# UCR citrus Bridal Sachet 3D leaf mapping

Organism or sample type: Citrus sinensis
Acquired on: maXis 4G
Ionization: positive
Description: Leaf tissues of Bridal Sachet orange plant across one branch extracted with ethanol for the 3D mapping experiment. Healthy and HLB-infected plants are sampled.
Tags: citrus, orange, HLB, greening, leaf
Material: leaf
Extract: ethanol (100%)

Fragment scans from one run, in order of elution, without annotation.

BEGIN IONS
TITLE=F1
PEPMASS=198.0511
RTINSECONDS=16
98.9706 6
115.0037 6
119.0196 8
128.0142 5
137.0787 9
138.0892 8
146.0326 10
159.0458 4
170.0309 7
172.0291 10
176.0405 9
198.0506 100
END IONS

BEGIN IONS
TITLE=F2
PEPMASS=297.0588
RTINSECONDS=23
95.0531 9
105.0311 100
123.0434 9
145.0550 14
147.0442 7
150.0869 7
172.9642 4
175.0219 8
177.0573 9
182.9704 5
211.0582 4
211.9674 6
249.0706 6
255.0338 7
255.1204 8
263.0729 12
280.0317 13
292.9675 5
295.1311 4
295.1960 5
END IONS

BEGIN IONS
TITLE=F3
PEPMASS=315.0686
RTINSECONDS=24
105.0335 100
121.0613 10
123.0453 17
123.0708 5
124.9878 5
135.0672 18
137.0203 5
137.0762 6
147.0261 7
149.0049 8
149.0544 14
150.0524 6
150.0667 5
153.0792 8
177.0512 6
215.0105 6
223.0625 5
233.0952 6
239.0318 7
244.9964 7
245.0487 9
251.0477 7
268.9966 8
297.0598 7
297.1866 6
298.0591 5
305.0146 5
306.9461 6
END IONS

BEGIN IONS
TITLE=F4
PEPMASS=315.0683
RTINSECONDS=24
89.0565 5
93.0315 6
101.0231 10
105.0331 100
106.0318 7
119.0670 6
121.0625 29
121.0809 11
123.0366 6
130.0174 5
135.0635 13
149.0586 8
151.0907 4
152.1055 6
154.0552 5
156.9781 7
177.0534 8
210.9826 7
233.0301 9
245.0016 8
251.0486 8
259.1977 11
261.0602 4
264.0893 7
297.0540 7
297.1955 5
299.1376 9
302.9917 7
END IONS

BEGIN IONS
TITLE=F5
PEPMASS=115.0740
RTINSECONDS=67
90.9461 10
97.0621 91
115.0728 100
END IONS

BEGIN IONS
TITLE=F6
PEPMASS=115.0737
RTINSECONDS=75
90.9472 4
97.0648 51
115.0736 100
END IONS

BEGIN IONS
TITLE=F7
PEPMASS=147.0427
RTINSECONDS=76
85.0631 11
91.0556 13
113.9622 6
114.9702 5
118.0594 15
119.0484 22
147.0407 100
END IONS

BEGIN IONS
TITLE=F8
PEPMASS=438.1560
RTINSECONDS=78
83.0477 24
143.0835 13
147.0434 21
160.9109 14
160.9884 16
161.0765 13
177.0479 18
177.1215 14
190.0398 13
205.0938 14
211.0758 30
212.9837 14
215.0473 16
241.1477 17
250.1237 18
275.1074 79
276.1158 33
283.0395 19
344.1557 14
361.0420 17
362.1107 18
371.0223 21
372.0388 17
377.1563 15
413.0345 14
419.1409 20
436.1359 20
438.1615 100
END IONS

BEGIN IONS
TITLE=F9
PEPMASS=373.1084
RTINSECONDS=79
83.0487 10
105.0308 7
109.0269 11
127.0417 7
138.0644 10
147.0415 100
148.0304 9
153.0517 6
163.0342 11
175.1450 8
177.0522 27
179.0640 9
180.0592 10
189.0353 9
191.1360 8
203.0206 8
204.0052 8
227.0796 8
249.0880 11
265.0502 8
270.9831 7
284.9971 11
287.1146 8
335.2191 8
357.1655 8
358.1256 10
371.1649 14
373.1074 38
END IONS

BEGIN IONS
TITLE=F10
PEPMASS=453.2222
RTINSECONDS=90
83.0465 3
86.0972 4
87.0124 3
117.0854 4
127.0421 3
141.0519 3
146.0613 5
160.0721 15
161.0784 3
177.0527 10
178.0477 5
178.0814 8
187.0607 5
191.1150 13
202.0849 3
206.0429 14
248.9900 3
253.1394 3
271.1280 4
293.2071 3
331.1165 3
337.0550 6
341.0503 4
371.0928 4
386.9769 4
404.1448 3
451.2107 10
453.2223 100
END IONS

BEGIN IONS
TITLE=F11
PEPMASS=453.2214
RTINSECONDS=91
83.0483 27
105.0689 12
127.0368 11
133.1021 13
135.1129 14
136.0774 11
147.0434 12
148.0757 18
153.1339 12
160.0759 44
172.0746 12
173.0650 15
177.0571 36
178.0668 11
191.1206 18
216.1095 15
225.1145 16
228.0991 13
245.1013 18
247.0917 12
274.0316 12
304.1223 11
337.0516 18
350.8320 17
370.3274 15
387.0054 22
442.0395 11
453.2244 100
END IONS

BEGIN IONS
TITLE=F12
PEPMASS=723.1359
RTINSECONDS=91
76.0277 6
144.0130 7
145.0265 18
146.0325 8
147.0394 7
149.0569 18
167.1058 5
171.1365 7
177.0534 74
178.0593 18
199.0347 11
226.2269 11
233.0276 34
259.1104 27
260.0644 7
266.9951 9
277.0841 5
285.1201 6
297.0526 6
323.0512 5
335.1325 7
337.0521 32
406.1613 37
407.1551 9
409.0742 100
410.0780 46
534.5953 6
721.3040 6
END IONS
